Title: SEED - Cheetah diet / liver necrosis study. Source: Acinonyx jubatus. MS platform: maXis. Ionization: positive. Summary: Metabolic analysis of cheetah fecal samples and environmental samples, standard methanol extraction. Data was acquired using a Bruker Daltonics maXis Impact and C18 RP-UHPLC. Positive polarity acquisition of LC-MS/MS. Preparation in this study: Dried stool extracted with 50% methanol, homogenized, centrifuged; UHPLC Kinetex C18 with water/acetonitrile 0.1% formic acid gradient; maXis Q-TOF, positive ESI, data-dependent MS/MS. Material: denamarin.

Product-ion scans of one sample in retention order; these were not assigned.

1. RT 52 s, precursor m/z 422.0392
265.0060(1000)
246.9941(832)
251.0029(702)
228.9841(644)
210.9742(541)
232.9919(388)
283.0164(232)
119.0599(184)
155.0146(167)
252.0087(140)
266.0057(133)
187.0424(130)
303.0372(116)
211.9751(114)
387.0041(113)
169.0323(111)
253.0022(107)
321.0460(86)
109.0680(77)
267.0058(70)
151.0237(66)
269.0047(66)

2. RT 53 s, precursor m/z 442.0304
265.0041(1000)
246.9940(864)
228.9837(753)
210.9731(478)
283.0177(328)
419.0138(178)
262.9679(151)
285.9820(136)
266.0077(130)
272.9862(115)
339.0577(105)
321.0473(105)
319.0096(101)
211.9767(92)
267.9711(75)
247.9986(68)
155.0152(67)
303.0412(64)
229.9873(61)
268.9732(58)
230.9799(56)
434.9861(54)

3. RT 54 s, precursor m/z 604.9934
216.9905(1000)
410.9894(226)
235.0016(108)
218.9873(57)
405.0241(55)
407.0281(52)
339.0679(42)

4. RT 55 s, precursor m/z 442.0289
265.0060(1000)
246.9947(819)
228.9838(604)
210.9754(481)
283.0172(268)
419.0137(130)
401.0031(87)
321.0453(85)
267.0029(83)
319.0086(82)
229.9883(80)
262.9690(77)
285.9831(76)
272.9858(73)
266.0109(72)
247.9983(62)
212.9741(54)
254.9496(52)
267.9717(52)
339.0587(44)
282.9897(42)

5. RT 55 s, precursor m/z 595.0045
265.0058(1000)
246.9964(767)
210.9744(622)
228.9841(603)
216.9911(457)
419.0140(436)
440.9959(396)
422.9866(363)
339.0586(340)
283.0180(299)
321.0479(265)
404.9756(219)
382.9926(209)
437.0236(205)
303.0345(200)
410.9934(179)
401.0099(175)
340.0585(123)
426.9843(114)
423.9884(109)
421.0115(109)
266.0099(86)

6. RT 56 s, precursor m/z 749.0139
216.9909(1000)
440.9969(553)
422.9841(488)
410.9917(377)
598.9770(317)
404.9742(237)
195.0091(234)
559.0331(165)
441.9988(144)
405.0241(127)
599.9821(121)
203.2234(118)
581.0165(117)
387.0136(111)
616.9865(94)
217.9951(86)
541.0235(77)
563.0099(77)
389.0107(70)
235.0005(64)
423.9858(64)
600.9709(63)

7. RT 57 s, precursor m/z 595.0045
265.0044(1000)
419.0134(807)
228.9842(705)
246.9953(674)
440.9967(520)
210.9735(510)
422.9832(472)
216.9897(440)
283.0157(410)
401.0055(396)
321.0484(387)
339.0606(342)
303.0369(279)
382.9960(247)
404.9700(229)
437.0271(182)
405.9793(99)
266.0064(98)
410.9948(95)
442.0036(87)
420.0155(86)
232.9632(79)

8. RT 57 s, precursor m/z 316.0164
246.9955(1000)
265.0057(903)
210.9745(685)
228.9839(683)
136.0616(266)
149.0600(251)
283.0150(229)
266.0080(148)
230.9833(114)
229.9923(102)
267.0022(93)
248.9915(88)
165.0226(85)
97.0303(83)
247.9983(71)
212.9677(66)
155.0147(65)
282.9779(48)

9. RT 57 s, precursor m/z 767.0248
216.9907(1000)
410.9925(850)
598.9771(346)
438.9564(290)
440.9981(270)
419.0170(240)
195.0085(220)
422.9873(191)
604.9945(156)
599.9758(123)
382.9983(107)
411.9924(105)
420.9483(104)
456.9661(85)
404.9810(84)
437.0255(79)
321.0410(75)
600.9702(74)
439.9616(74)
440.9571(73)
591.9597(71)
235.0015(66)

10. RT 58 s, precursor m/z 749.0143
216.9912(1000)
440.9952(912)
422.9864(671)
410.9925(543)
598.9785(408)
404.9760(339)
195.0087(272)
203.2230(201)
559.0335(171)
563.0043(144)
405.0271(112)
441.9938(112)
581.0159(108)
423.9860(100)
541.0200(92)
424.9861(90)
235.0006(86)
442.9921(86)
600.9724(79)
599.9815(71)
217.9913(69)
604.9897(68)

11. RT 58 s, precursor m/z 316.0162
265.0048(1000)
228.9840(916)
210.9738(847)
246.9951(753)
283.0153(375)
149.0604(244)
136.0609(237)
247.9976(170)
105.0310(131)
164.0579(116)
248.9926(100)
267.0042(87)
266.0066(68)
211.9769(63)
288.0219(59)
162.0777(58)
137.0636(57)
212.9700(56)
91.0563(49)
155.0192(47)
230.9805(46)
249.9957(46)

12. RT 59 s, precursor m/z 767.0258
410.9917(1000)
216.9913(913)
440.9952(406)
598.9775(352)
438.9567(266)
422.9910(208)
195.0092(207)
411.9940(203)
419.0171(199)
401.0033(171)
190.0536(165)
599.9769(162)
456.9669(123)
604.9948(120)
420.9508(111)
217.9917(108)
265.0045(108)
439.9604(100)
591.9600(96)
382.9951(87)
234.9997(83)
616.9866(82)

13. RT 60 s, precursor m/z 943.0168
598.9773(1000)
216.9910(893)
410.9908(567)
599.9795(333)
195.0101(201)
792.9731(189)
616.9836(174)
203.2229(173)
600.9730(149)
634.9906(134)
604.9924(115)
235.0029(107)
440.9995(107)
404.9757(95)
617.9970(94)
412.9938(84)
422.9905(81)
411.9938(75)
793.9927(67)
217.9929(61)
757.0085(60)
405.9726(56)

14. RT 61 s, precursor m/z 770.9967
216.9907(1000)
410.9916(803)
598.9760(680)
195.0091(194)
419.0153(190)
600.9755(182)
616.9893(151)
599.9734(135)
217.9922(124)
412.9980(114)
422.9848(99)
614.9388(94)
235.0032(93)
604.9873(85)
265.0073(76)
411.9995(75)
563.0201(74)
401.0044(70)
382.9958(69)
440.9883(68)
218.9876(63)
339.0574(56)

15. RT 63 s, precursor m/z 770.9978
216.9905(1000)
598.9751(603)
410.9900(476)
599.9824(227)
217.9922(143)
600.9678(137)
419.0138(134)
616.9789(112)
195.0102(106)
604.9974(89)
412.9872(83)
411.9920(74)
235.0001(73)
401.0077(67)
441.0049(65)
190.0525(64)
437.0269(60)
218.9880(59)
606.0005(51)
601.9684(50)
581.0138(48)
614.9379(48)

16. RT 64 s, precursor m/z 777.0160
216.9899(1000)
410.9914(944)
598.9747(156)
604.9985(144)
411.9946(130)
195.0081(105)
412.9877(96)
218.9903(94)
217.9972(83)
599.9852(70)
605.9960(58)
601.9830(57)
757.0065(56)
235.0039(49)

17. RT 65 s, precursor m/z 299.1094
265.0044(1000)
246.9953(541)
228.9842(465)
210.9718(459)
136.0626(169)
283.0148(166)
299.1096(96)
266.9994(94)
211.9777(79)
247.9976(77)
268.9994(51)
266.0074(47)
230.9781(45)
248.9954(45)
137.0654(44)
183.0345(43)

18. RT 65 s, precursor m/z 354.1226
192.0876(1000)
246.9939(309)
265.0065(246)
228.9842(137)
210.9745(132)
174.0786(105)
193.0909(77)
283.0185(62)
285.9817(43)

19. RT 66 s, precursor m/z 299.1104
265.0062(1000)
210.9739(739)
228.9851(657)
246.9953(600)
283.0150(234)
136.0631(156)
247.9978(121)
211.9747(116)
266.0087(115)
212.9701(96)
267.0085(84)
268.9972(83)
147.0118(69)
299.1064(61)
248.9952(58)
253.0060(51)
201.0441(48)
91.0538(47)
242.9895(46)
261.0005(45)
211.0596(44)
249.9972(44)

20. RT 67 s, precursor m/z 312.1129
265.0059(1000)
246.9954(639)
228.9836(587)
210.9746(562)
150.0771(334)
283.0181(232)
136.0617(106)
229.9870(81)
267.0026(67)
268.9733(56)
266.0101(48)

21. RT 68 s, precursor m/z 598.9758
216.9904(1000)
598.9732(284)
265.0042(267)
217.9921(143)
246.9976(135)
228.9838(133)
210.9750(121)
423.9932(94)
419.0125(84)
321.0455(74)
440.9933(68)
235.0031(62)
424.9859(62)
422.9873(61)
410.9911(60)
405.0310(55)
329.0761(54)
404.9843(50)
421.0098(50)

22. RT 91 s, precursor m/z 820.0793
199.0580(1000)
644.0134(984)
645.0138(138)
200.0613(101)
646.0219(55)

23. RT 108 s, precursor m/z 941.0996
320.0783(1000)
644.0107(443)
321.0827(140)
322.0802(55)
645.0138(43)

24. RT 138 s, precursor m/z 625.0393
622.0289(1000)
623.0319(190)
540.0063(117)
477.9888(47)

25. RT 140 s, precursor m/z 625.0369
622.0289(1000)
623.0322(181)
540.0063(108)

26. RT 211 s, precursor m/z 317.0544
315.1556(1000)
149.0588(780)
105.0329(403)
277.0963(327)
159.0651(325)
233.0653(311)
240.1121(291)
207.0537(263)
293.1403(238)
102.0528(224)
163.0256(188)
251.0831(183)

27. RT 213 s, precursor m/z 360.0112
159.0670(1000)
231.0189(989)
263.0425(853)
281.0518(853)

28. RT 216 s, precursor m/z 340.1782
89.0598(1000)
337.6692(901)

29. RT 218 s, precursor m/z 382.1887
382.1895(1000)
159.0663(108)
379.1825(107)
379.6802(104)
347.1679(100)
161.0659(87)
99.0433(81)
305.1624(78)
277.0968(72)
251.0789(63)
349.1802(60)
207.0599(56)
331.1707(52)

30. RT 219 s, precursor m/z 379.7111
357.1703(1000)
207.0535(472)
277.0978(443)
251.0767(323)
89.0578(291)
161.0641(284)
357.6722(284)
159.0641(269)
